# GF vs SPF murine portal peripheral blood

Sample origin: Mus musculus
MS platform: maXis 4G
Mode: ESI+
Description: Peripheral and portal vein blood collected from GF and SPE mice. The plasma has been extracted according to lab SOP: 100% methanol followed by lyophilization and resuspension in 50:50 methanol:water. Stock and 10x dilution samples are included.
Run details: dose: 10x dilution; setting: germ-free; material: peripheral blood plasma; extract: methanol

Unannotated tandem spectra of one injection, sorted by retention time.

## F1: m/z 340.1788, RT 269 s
very strong (> 50 %) | 340.180
medium (4–15 %) | 138.096 / 248.008 / 209.166 / 154.996 / 275.999 / 265.090 / 261.087 / 167.096 / 266.973

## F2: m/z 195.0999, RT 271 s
very strong (> 50 %) | 195.097
strong (15–50 %) | 135.044 / 153.949 / 171.962
medium (4–15 %) | 170.943 / 108.962 / 141.977 / 109.960 / 152.952 / 175.925

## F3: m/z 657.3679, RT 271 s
very strong (> 50 %) | 657.366
strong (15–50 %) | 566.036 / 247.986
medium (4–15 %) | 230.898 / 357.036 / 208.963 / 256.943 / 528.786 / 253.938 / 484.059

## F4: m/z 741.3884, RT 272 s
very strong (> 50 %) | 741.388
weak (≤ 4 %) | 129.055 / 721.414 / 276.004 / 737.451 / 738.435 / 250.830 / 320.022 / 498.970 / 133.083

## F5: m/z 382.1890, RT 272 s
very strong (> 50 %) | 382.189
medium (4–15 %) | 380.178 / 313.208 / 189.043 / 371.695 / 349.175 / 254.159 / 337.992 / 375.194 / 296.978

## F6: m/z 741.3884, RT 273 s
very strong (> 50 %) | 741.388
medium (4–15 %) | 738.444
weak (≤ 4 %) | 486.980 / 531.366 / 260.934 / 679.914 / 510.926 / 507.442 / 720.436 / 595.869

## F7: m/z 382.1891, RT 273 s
very strong (> 50 %) | 382.188
medium (4–15 %) | 184.880 / 342.949 / 370.017 / 301.027 / 189.050 / 269.988 / 312.032 / 161.106 / 236.014

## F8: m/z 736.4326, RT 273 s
very strong (> 50 %) | 736.439 / 719.399 / 720.412 / 720.371
strong (15–50 %) | 177.113 / 442.472 / 316.808 / 218.947 / 89.060 / 560.158

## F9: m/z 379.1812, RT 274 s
very strong (> 50 %) | 208.106 / 357.167 / 371.200
strong (15–50 %) | 192.790 / 103.040 / 294.812 / 120.013 / 238.093 / 316.192 / 305.157

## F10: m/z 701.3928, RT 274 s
very strong (> 50 %) | 701.393
medium (4–15 %) | 644.014
weak (≤ 4 %) | 698.441 / 563.878 / 613.980 / 388.761 / 438.063 / 87.103 / 551.927 / 149.013

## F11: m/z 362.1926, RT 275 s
very strong (> 50 %) | 362.195
medium (4–15 %) | 338.004 / 271.869 / 229.974 / 203.001 / 305.107 / 89.059 / 200.969 / 228.875 / 288.934

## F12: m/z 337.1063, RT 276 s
very strong (> 50 %) | 337.103
medium (4–15 %) | 245.066 / 335.172 / 125.952 / 181.092 / 306.030 / 134.995 / 269.989 / 177.010 / 312.895

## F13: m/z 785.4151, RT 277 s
very strong (> 50 %) | 785.414
weak (≤ 4 %) | 133.086 / 781.441 / 349.192 / 626.861 / 764.453 / 622.033 / 782.882 / 362.815 / 605.346

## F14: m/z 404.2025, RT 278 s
very strong (> 50 %) | 404.200
strong (15–50 %) | 401.687 / 133.087
medium (4–15 %) | 279.907 / 203.006 / 226.015 / 244.142 / 109.105 / 163.078 / 393.199

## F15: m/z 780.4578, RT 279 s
very strong (> 50 %) | 693.989 / 780.456
strong (15–50 %) | 309.886 / 290.831 / 369.747 / 235.946 / 609.818 / 164.925 / 115.040 / 764.430

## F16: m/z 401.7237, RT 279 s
very strong (> 50 %) | 86.097 / 365.907 / 133.087 / 117.097 / 400.179 / 393.206 / 276.165 / 89.061 / 115.958 / 326.115

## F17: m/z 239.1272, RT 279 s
very strong (> 50 %) | 239.129 / 165.091
medium (4–15 %) | 193.008 / 157.006 / 224.094 / 84.082 / 220.021 / 194.009 / 215.060 / 214.884

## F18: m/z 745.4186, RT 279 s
very strong (> 50 %) | 745.419
weak (≤ 4 %) | 177.111 / 328.860 / 521.270 / 251.302 / 488.950 / 630.760 / 565.425 / 403.005 / 404.979

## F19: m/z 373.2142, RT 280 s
very strong (> 50 %) | 89.062 / 144.081
strong (15–50 %) | 188.105 / 129.057 / 166.090 / 147.070 / 133.089 / 111.044 / 360.166 / 210.131

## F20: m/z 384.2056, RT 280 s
very strong (> 50 %) | 384.204
strong (15–50 %) | 177.112
medium (4–15 %) | 381.703 / 90.067 / 166.091 / 127.095 / 133.088 / 136.088 / 176.937 / 294.948

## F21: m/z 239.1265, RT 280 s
very strong (> 50 %) | 239.125
strong (15–50 %) | 165.092 / 123.040
medium (4–15 %) | 166.096 / 229.935 / 135.080 / 151.013 / 155.943 / 228.079 / 124.958

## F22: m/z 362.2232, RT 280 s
very strong (> 50 %) | 89.060
strong (15–50 %) | 155.101 / 133.084 / 124.082 / 273.128 / 214.975
medium (4–15 %) | 125.058 / 131.001 / 80.057 / 157.015

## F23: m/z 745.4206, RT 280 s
very strong (> 50 %) | 745.415
medium (4–15 %) | 131.004 / 268.895 / 169.020 / 624.368 / 244.920 / 685.916 / 724.447 / 579.564 / 487.739

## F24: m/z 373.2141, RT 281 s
very strong (> 50 %) | 89.062 / 129.055 / 133.087
strong (15–50 %) | 130.058 / 111.045 / 259.194 / 243.159 / 373.218 / 218.029 / 302.931

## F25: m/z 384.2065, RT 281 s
very strong (> 50 %) | 384.204
strong (15–50 %) | 349.180
medium (4–15 %) | 189.047 / 263.148 / 333.224 / 325.087 / 99.080 / 335.209 / 111.080 / 132.081

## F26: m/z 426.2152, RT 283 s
very strong (> 50 %) | 426.217
medium (4–15 %) | 423.705 / 133.084 / 424.211 / 89.062 / 415.220 / 331.177 / 268.950
weak (≤ 4 %) | 283.125 / 174.091

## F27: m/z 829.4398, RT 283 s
very strong (> 50 %) | 829.442
medium (4–15 %) | 825.485 / 734.422 / 296.926 / 710.940 / 174.982 / 111.958 / 644.016 / 438.673 / 400.912

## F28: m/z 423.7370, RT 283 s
very strong (> 50 %) | 133.081 / 208.097 / 415.221 / 370.008 / 292.877
strong (15–50 %) | 331.212 / 375.197 / 233.105 / 219.033 / 383.862

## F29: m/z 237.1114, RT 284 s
very strong (> 50 %) | 237.111 / 123.044
medium (4–15 %) | 179.109 / 195.018 / 206.125 / 146.033 / 125.138 / 168.196 / 134.980 / 151.979

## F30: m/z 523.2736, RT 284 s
very strong (> 50 %) | 523.271
strong (15–50 %) | 507.497 / 520.769 / 520.262 / 133.088
medium (4–15 %) | 221.108 / 521.273 / 380.424 / 512.282 / 508.008

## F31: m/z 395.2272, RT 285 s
very strong (> 50 %) | 393.298
strong (15–50 %) | 89.063 / 309.193 / 177.117 / 188.106 / 205.142 / 213.141 / 253.142 / 133.086 / 166.090

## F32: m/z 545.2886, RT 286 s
very strong (> 50 %) | 545.287
strong (15–50 %) | 542.279 / 507.499 / 526.510 / 507.995
medium (4–15 %) | 89.061 / 133.086 / 508.504 / 239.149 / 534.289

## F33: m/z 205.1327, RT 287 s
very strong (> 50 %) | 205.133
strong (15–50 %) | 178.125
medium (4–15 %) | 154.039 / 132.967 / 146.974 / 150.975 / 83.060 / 84.961 / 167.061 / 127.073

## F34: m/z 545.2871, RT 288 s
very strong (> 50 %) | 545.288 / 542.276 / 507.497 / 133.086 / 526.508
strong (15–50 %) | 498.503 / 89.060 / 542.774 / 508.498 / 509.487

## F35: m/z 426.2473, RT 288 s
very strong (> 50 %) | 133.086 / 188.104
strong (15–50 %) | 218.098 / 254.140 / 240.112 / 89.063 / 267.964 / 212.976 / 144.079 / 189.046

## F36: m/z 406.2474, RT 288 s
very strong (> 50 %) | 133.087 / 89.062 / 177.114
strong (15–50 %) | 221.137 / 199.122 / 102.069 / 124.083 / 134.094
medium (4–15 %) | 176.033 / 116.959

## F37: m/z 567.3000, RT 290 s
very strong (> 50 %) | 567.297
strong (15–50 %) | 564.289 / 564.791 / 556.815
medium (4–15 %) | 89.061 / 565.291 / 556.304 / 305.156 / 261.132 / 133.089

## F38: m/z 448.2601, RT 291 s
very strong (> 50 %) | 133.087
strong (15–50 %) | 89.062 / 177.118 / 263.146 / 243.127 / 221.141 / 129.057 / 285.164
medium (4–15 %) | 261.131 / 445.723

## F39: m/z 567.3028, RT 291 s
very strong (> 50 %) | 567.295 / 564.288 / 564.795
strong (15–50 %) | 133.088 / 177.118 / 89.063 / 565.294 / 331.173
medium (4–15 %) | 349.184 / 556.823

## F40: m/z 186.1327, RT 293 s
very strong (> 50 %) | 163.115
strong (15–50 %) | 145.104 / 181.127 / 127.093
medium (4–15 %) | 186.132 / 133.103 / 107.055 / 130.974 / 143.957 / 164.116

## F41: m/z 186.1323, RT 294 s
very strong (> 50 %) | 163.116 / 127.096
strong (15–50 %) | 181.129 / 145.109 / 75.028
medium (4–15 %) | 143.998 / 147.105 / 181.955 / 147.997 / 186.130

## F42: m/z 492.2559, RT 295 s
very strong (> 50 %) | 492.253
medium (4–15 %) | 481.270 / 437.237 / 489.244 / 375.191 / 489.750 / 463.170 / 173.085 / 99.046 / 133.091

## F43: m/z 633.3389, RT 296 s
very strong (> 50 %) | 633.340
strong (15–50 %) | 630.332 / 630.833 / 631.334 / 89.062 / 133.088
medium (4–15 %) | 437.230 / 631.833 / 137.062 / 564.297

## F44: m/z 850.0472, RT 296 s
very strong (> 50 %) | 807.995
strong (15–50 %) | 809.014
medium (4–15 %) | 248.917 / 543.962 / 227.934 / 357.956 / 451.957 / 662.620 / 271.937 / 349.994

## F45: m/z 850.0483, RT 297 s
very strong (> 50 %) | 808.003
strong (15–50 %) | 850.043
medium (4–15 %) | 379.982 / 324.934 / 236.958 / 248.919 / 586.463 / 695.777 / 655.985 / 710.247

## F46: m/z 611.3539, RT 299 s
very strong (> 50 %) | 89.061 / 133.087
strong (15–50 %) | 177.111 / 87.046 / 327.199 / 608.810 / 609.312
medium (4–15 %) | 131.071 / 90.065 / 243.121

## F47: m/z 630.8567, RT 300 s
very strong (> 50 %) | 89.061 / 622.348
strong (15–50 %) | 133.086 / 622.848 / 177.112 / 611.353 / 233.069 / 393.213 / 481.263 / 437.236

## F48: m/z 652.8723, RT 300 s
very strong (> 50 %) | 89.061 / 133.087
strong (15–50 %) | 644.866 / 644.368 / 481.265 / 177.114
medium (4–15 %) | 87.044 / 349.187 / 375.198 / 393.213

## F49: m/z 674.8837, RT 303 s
very strong (> 50 %) | 89.063 / 133.087 / 481.262 / 666.373
strong (15–50 %) | 177.111 / 666.870 / 349.181 / 371.222 / 437.236 / 644.364

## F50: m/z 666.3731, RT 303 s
very strong (> 50 %) | 663.341 / 89.060 / 133.085
strong (15–50 %) | 664.334 / 131.068 / 175.099 / 251.080 / 177.113 / 239.153 / 410.128

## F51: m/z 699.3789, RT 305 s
very strong (> 50 %) | 699.378
strong (15–50 %) | 696.362 / 696.870 / 133.087 / 688.388
medium (4–15 %) | 697.374 / 89.061 / 87.047 / 261.131 / 697.863

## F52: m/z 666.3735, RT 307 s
very strong (> 50 %) | 89.061 / 133.088 / 481.266
strong (15–50 %) | 177.114 / 666.378 / 437.234 / 393.212 / 349.186 / 261.133 / 221.139

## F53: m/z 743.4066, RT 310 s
very strong (> 50 %) | 743.406 / 133.086
strong (15–50 %) | 89.062 / 740.902 / 741.396 / 740.396 / 177.111
medium (4–15 %) | 732.406 / 233.068 / 718.378

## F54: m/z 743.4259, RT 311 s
very strong (> 50 %) | 89.062 / 133.087 / 740.901
strong (15–50 %) | 740.395 / 741.399 / 732.411 / 155.069 / 177.113 / 221.139
medium (4–15 %) | 733.414

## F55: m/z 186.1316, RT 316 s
very strong (> 50 %) | 163.117
strong (15–50 %) | 181.126 / 145.106 / 127.096 / 75.026
medium (4–15 %) | 145.933 / 186.132 / 164.116 / 151.035 / 99.064

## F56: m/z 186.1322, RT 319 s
very strong (> 50 %) | 163.116 / 181.127
strong (15–50 %) | 186.133 / 145.106 / 127.095 / 75.028
medium (4–15 %) | 164.120 / 145.932 / 89.043 / 135.085

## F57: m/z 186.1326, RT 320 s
very strong (> 50 %) | 163.116
strong (15–50 %) | 181.128 / 127.096 / 145.105 / 75.027
medium (4–15 %) | 186.131 / 93.038 / 164.120 / 105.935 / 121.102

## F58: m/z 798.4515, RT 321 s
very strong (> 50 %) | 133.086 / 89.061
strong (15–50 %) | 437.224 / 798.454 / 177.115 / 701.385 / 654.390 / 189.045
medium (4–15 %) | 349.181 / 640.542

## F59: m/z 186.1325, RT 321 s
very strong (> 50 %) | 163.116
strong (15–50 %) | 145.105 / 186.132 / 181.128 / 79.024 / 127.097
medium (4–15 %) | 75.028 / 181.948 / 83.085 / 164.115

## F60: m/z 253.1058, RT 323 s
very strong (> 50 %) | 123.042 / 137.059 / 253.106
strong (15–50 %) | 179.075 / 124.049
medium (4–15 %) | 194.997 / 236.064 / 163.074 / 80.029 / 234.985

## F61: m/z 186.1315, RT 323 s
very strong (> 50 %) | 163.117
strong (15–50 %) | 127.096 / 145.106 / 181.125 / 75.028 / 186.135
medium (4–15 %) | 99.065 / 164.117 / 89.042 / 93.036

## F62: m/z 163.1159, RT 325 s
very strong (> 50 %) | 137.059 / 139.979
strong (15–50 %) | 93.016 / 119.054 / 161.013 / 116.979 / 128.987 / 163.118 / 149.063 / 84.960

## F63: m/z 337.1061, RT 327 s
very strong (> 50 %) | 337.111
strong (15–50 %) | 149.015 / 335.189 / 249.076 / 296.016 / 301.125 / 174.165 / 125.063 / 267.777
medium (4–15 %) | 223.055

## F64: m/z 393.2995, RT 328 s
very strong (> 50 %) | 149.014 / 358.999 / 351.021 / 155.036 / 194.983 / 194.000 / 256.011 / 219.003 / 264.875 / 278.855

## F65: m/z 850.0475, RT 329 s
very strong (> 50 %) | 808.002
strong (15–50 %) | 809.008 / 850.046
medium (4–15 %) | 810.001 / 227.927 / 173.991 / 451.945
weak (≤ 4 %) | 680.852 / 842.478 / 195.007

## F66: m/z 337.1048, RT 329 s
very strong (> 50 %) | 337.104 / 277.140
strong (15–50 %) | 265.082 / 209.074 / 166.980 / 167.024 / 230.922 / 278.141 / 178.964 / 161.135

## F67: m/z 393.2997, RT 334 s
very strong (> 50 %) | 393.297
strong (15–50 %) | 131.002 / 349.972 / 346.060 / 312.021 / 340.916 / 295.010 / 149.026 / 369.187 / 266.993

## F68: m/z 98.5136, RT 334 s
very strong (> 50 %) | 96.011
strong (15–50 %) | 87.004
medium (4–15 %) | 82.996 / 77.999

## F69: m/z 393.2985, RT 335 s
very strong (> 50 %) | 393.298
strong (15–50 %) | 327.942 / 249.961 / 245.112 / 226.974 / 241.908 / 179.984 / 312.992 / 217.937 / 228.970

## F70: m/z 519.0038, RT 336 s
very strong (> 50 %) | 507.498
strong (15–50 %) | 451.497 / 89.062 / 441.914 / 498.508 / 293.028 / 359.684 / 498.465 / 437.236 / 319.049

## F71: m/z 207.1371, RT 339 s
very strong (> 50 %) | 207.137
strong (15–50 %) | 84.962 / 131.002
medium (4–15 %) | 143.997 / 139.053 / 149.012 / 183.941 / 100.992 / 182.920 / 167.022

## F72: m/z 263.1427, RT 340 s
very strong (> 50 %) | 200.100
strong (15–50 %) | 263.140 / 241.095 / 169.069 / 131.040 / 197.159
medium (4–15 %) | 215.166 / 173.083 / 98.976 / 168.054

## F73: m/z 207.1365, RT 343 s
very strong (> 50 %) | 207.136
medium (4–15 %) | 149.012 / 125.984
weak (≤ 4 %) | 143.997 / 199.042 / 130.998 / 186.078 / 165.067 / 162.942 / 84.966

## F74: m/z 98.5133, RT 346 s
very strong (> 50 %) | 87.005
strong (15–50 %) | 77.999 / 96.009
medium (4–15 %) | 96.063

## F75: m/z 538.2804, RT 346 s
very strong (> 50 %) | 538.279
strong (15–50 %) | 502.263 / 484.245 / 148.005 / 498.495 / 413.276 / 520.273 / 507.510 / 396.257 / 522.279

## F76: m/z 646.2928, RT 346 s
very strong (> 50 %) | 554.248
strong (15–50 %) | 555.249 / 556.246
medium (4–15 %) | 500.213 / 644.009 / 518.215 / 536.234 / 538.217 / 282.179 / 349.913

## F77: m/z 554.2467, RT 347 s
very strong (> 50 %) | 554.249
strong (15–50 %) | 518.235 / 500.207
medium (4–15 %) | 536.239 / 320.861 / 501.213 / 537.239 / 546.792 / 123.955 / 160.086

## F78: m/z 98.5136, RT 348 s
very strong (> 50 %) | 87.005 / 96.009
strong (15–50 %) | 96.999
medium (4–15 %) | 93.023

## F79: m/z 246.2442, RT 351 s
very strong (> 50 %) | 246.240
strong (15–50 %) | 124.089
medium (4–15 %) | 151.114 / 162.055 / 125.099 / 195.975 / 228.230 / 193.026 / 177.968 / 208.100

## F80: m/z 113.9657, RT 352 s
very strong (> 50 %) | 113.965
strong (15–50 %) | 91.002 / 90.948 / 92.002 / 100.007 / 100.944 / 88.024
medium (4–15 %) | 103.011 / 80.996 / 93.000

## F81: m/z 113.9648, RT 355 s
very strong (> 50 %) | 113.965 / 91.003
strong (15–50 %) | 90.949 / 100.007 / 92.000
medium (4–15 %) | 97.058 / 101.004 / 96.010 / 86.995 / 91.021

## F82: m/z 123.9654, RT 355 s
very strong (> 50 %) | 123.965
strong (15–50 %) | 113.967 / 96.047 / 99.948 / 95.050
medium (4–15 %) | 102.974 / 110.034

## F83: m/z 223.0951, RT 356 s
very strong (> 50 %) | 223.093
strong (15–50 %) | 200.972 / 182.995 / 219.015 / 186.989 / 137.966 / 164.923 / 185.064 / 141.962 / 164.988

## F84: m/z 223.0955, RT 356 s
very strong (> 50 %) | 223.097
strong (15–50 %) | 182.995 / 219.018
medium (4–15 %) | 201.005 / 141.959 / 193.075 / 157.009 / 139.930 / 159.963 / 177.985

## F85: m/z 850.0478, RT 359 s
very strong (> 50 %) | 808.000
strong (15–50 %) | 809.012
medium (4–15 %) | 850.051 / 810.006 / 300.936 / 216.949 / 820.630 / 175.989 / 363.998 / 807.909

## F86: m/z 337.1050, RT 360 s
very strong (> 50 %) | 337.107
strong (15–50 %) | 80.948
medium (4–15 %) | 181.080 / 197.924 / 220.016 / 232.967 / 275.077 / 178.094 / 202.885 / 262.997

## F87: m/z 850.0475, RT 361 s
very strong (> 50 %) | 808.001
strong (15–50 %) | 850.041 / 809.004
medium (4–15 %) | 245.937 / 228.912 / 770.557 / 675.972 / 229.922 / 299.929 / 564.567

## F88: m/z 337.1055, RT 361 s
very strong (> 50 %) | 337.104
strong (15–50 %) | 123.084 / 192.011 / 194.992 / 335.190 / 149.029
medium (4–15 %) | 97.066 / 328.066 / 277.141 / 263.013

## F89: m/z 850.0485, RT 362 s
very strong (> 50 %) | 808.000
strong (15–50 %) | 850.045
medium (4–15 %) | 809.023 / 175.989 / 753.347 / 227.926 / 543.960 / 319.934 / 667.051 / 348.987

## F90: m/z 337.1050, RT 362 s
very strong (> 50 %) | 337.108
medium (4–15 %) | 219.982 / 95.053 / 308.988 / 222.008 / 201.020 / 161.058 / 215.066 / 218.921 / 263.002

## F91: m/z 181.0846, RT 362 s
very strong (> 50 %) | 159.972 / 181.088 / 141.960 / 113.966
strong (15–50 %) | 97.970 / 157.979 / 132.935 / 137.129 / 123.083 / 131.985

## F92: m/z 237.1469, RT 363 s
very strong (> 50 %) | 237.146
strong (15–50 %) | 179.101 / 178.967 / 203.009 / 145.101 / 174.996 / 177.012 / 204.098 / 164.984 / 150.046

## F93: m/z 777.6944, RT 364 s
very strong (> 50 %) | 693.992
strong (15–50 %) | 777.685 / 731.676 / 166.063 / 732.691 / 350.970 / 673.545 / 349.968 / 223.065 / 240.099

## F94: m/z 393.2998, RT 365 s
very strong (> 50 %) | 393.301
medium (4–15 %) | 271.942 / 325.951 / 339.055 / 355.119 / 331.163 / 353.100 / 274.928 / 298.143 / 336.885

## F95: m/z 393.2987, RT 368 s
very strong (> 50 %) | 393.296
strong (15–50 %) | 112.993 / 252.046 / 139.079 / 248.977 / 311.949
medium (4–15 %) | 173.017 / 372.666 / 143.086 / 317.256

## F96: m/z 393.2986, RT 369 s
very strong (> 50 %) | 321.975 / 329.085 / 269.955 / 185.991 / 320.877 / 255.912 / 247.238 / 241.970 / 252.911 / 191.891

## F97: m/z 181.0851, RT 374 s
very strong (> 50 %) | 181.083 / 141.962
strong (15–50 %) | 139.928 / 113.968 / 140.962 / 123.084 / 176.987 / 97.971 / 157.975 / 126.033

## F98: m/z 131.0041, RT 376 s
very strong (> 50 %) | 121.968
medium (4–15 %) | 128.022 / 112.033 / 82.984 / 90.902 / 90.056 / 106.041 / 120.904 / 122.019 / 120.027

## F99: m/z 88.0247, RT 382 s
very strong (> 50 %) | 77.001

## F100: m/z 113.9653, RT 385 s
very strong (> 50 %) | 91.003 / 113.965 / 90.947
strong (15–50 %) | 101.006 / 100.007 / 92.003 / 108.025 / 88.025 / 108.956
medium (4–15 %) | 98.935

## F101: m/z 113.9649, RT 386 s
very strong (> 50 %) | 91.003 / 113.966
strong (15–50 %) | 90.948 / 93.001 / 101.005 / 97.070 / 108.955 / 86.059
medium (4–15 %) | 80.931

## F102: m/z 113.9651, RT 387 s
very strong (> 50 %) | 113.965 / 91.001 / 100.008 / 91.999
strong (15–50 %) | 97.066 / 90.951 / 90.003 / 108.961
medium (4–15 %) | 97.028 / 81.997

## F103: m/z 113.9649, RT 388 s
very strong (> 50 %) | 113.967
strong (15–50 %) | 100.009 / 91.002 / 92.000 / 90.947 / 99.018 / 101.009
medium (4–15 %) | 95.036 / 81.999 / 108.011

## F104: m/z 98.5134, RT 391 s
very strong (> 50 %) | 87.006 / 96.011
strong (15–50 %) | 82.997 / 88.025 / 97.013 / 95.000

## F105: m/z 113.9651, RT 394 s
very strong (> 50 %) | 92.001 / 113.965 / 90.949
strong (15–50 %) | 101.008
medium (4–15 %) | 83.993 / 74.977 / 81.999 / 100.022 / 97.064 / 91.001

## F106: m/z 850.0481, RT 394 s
very strong (> 50 %) | 808.001
strong (15–50 %) | 850.050
medium (4–15 %) | 675.978 / 299.926 / 809.001 / 317.948 / 451.954 / 227.922 / 300.836 / 245.934

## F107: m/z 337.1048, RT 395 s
very strong (> 50 %) | 337.104
medium (4–15 %) | 331.220 / 149.017 / 319.817 / 252.972 / 272.019 / 305.032 / 293.031 / 179.108 / 183.104

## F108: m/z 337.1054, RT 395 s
very strong (> 50 %) | 337.103
medium (4–15 %) | 209.086 / 95.017 / 263.880 / 148.008 / 237.970 / 312.960 / 241.050 / 274.977 / 279.158

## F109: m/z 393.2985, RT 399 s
very strong (> 50 %) | 393.297
strong (15–50 %) | 272.098
medium (4–15 %) | 97.067 / 271.172 / 318.055 / 85.067 / 158.938 / 368.960 / 315.830 / 349.010

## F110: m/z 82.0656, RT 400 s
very strong (> 50 %) | 79.020 / 76.517

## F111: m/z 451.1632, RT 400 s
very strong (> 50 %) | 451.164
strong (15–50 %) | 393.084 / 237.125 / 357.223 / 390.928
medium (4–15 %) | 306.946 / 337.014 / 378.930 / 265.973 / 147.018

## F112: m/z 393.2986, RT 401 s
very strong (> 50 %) | 393.298
strong (15–50 %) | 234.820
medium (4–15 %) | 259.058 / 271.062 / 274.001 / 165.921 / 284.195 / 322.959 / 339.006 / 205.082

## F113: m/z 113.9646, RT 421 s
very strong (> 50 %) | 113.965
strong (15–50 %) | 91.003 / 101.035
medium (4–15 %) | 90.949 / 100.005 / 103.012 / 81.997 / 92.955 / 82.996 / 97.969

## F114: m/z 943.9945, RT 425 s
very strong (> 50 %) | 943.990
strong (15–50 %) | 211.146 / 171.981 / 354.845 / 833.185
medium (4–15 %) | 86.103 / 165.066 / 736.502 / 455.349 / 685.299

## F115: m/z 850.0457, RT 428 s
very strong (> 50 %) | 807.999
strong (15–50 %) | 850.047
medium (4–15 %) | 809.005 / 299.931 / 675.982 / 810.025 / 236.957 / 760.117
weak (≤ 4 %) | 457.929 / 807.872

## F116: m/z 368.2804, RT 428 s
very strong (> 50 %) | 368.280 / 85.031
strong (15–50 %) | 101.059 / 219.092
medium (4–15 %) | 81.069 / 182.884 / 129.056 / 185.156 / 311.133 / 111.044

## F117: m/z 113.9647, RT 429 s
very strong (> 50 %) | 91.002 / 113.964 / 100.009
strong (15–50 %) | 81.997 / 92.002 / 95.051 / 101.945
medium (4–15 %) | 95.088 / 90.947 / 91.101

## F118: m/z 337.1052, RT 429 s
very strong (> 50 %) | 337.110
medium (4–15 %) | 149.016 / 295.104 / 276.893 / 297.074 / 245.066 / 156.962 / 236.904 / 252.168 / 270.075
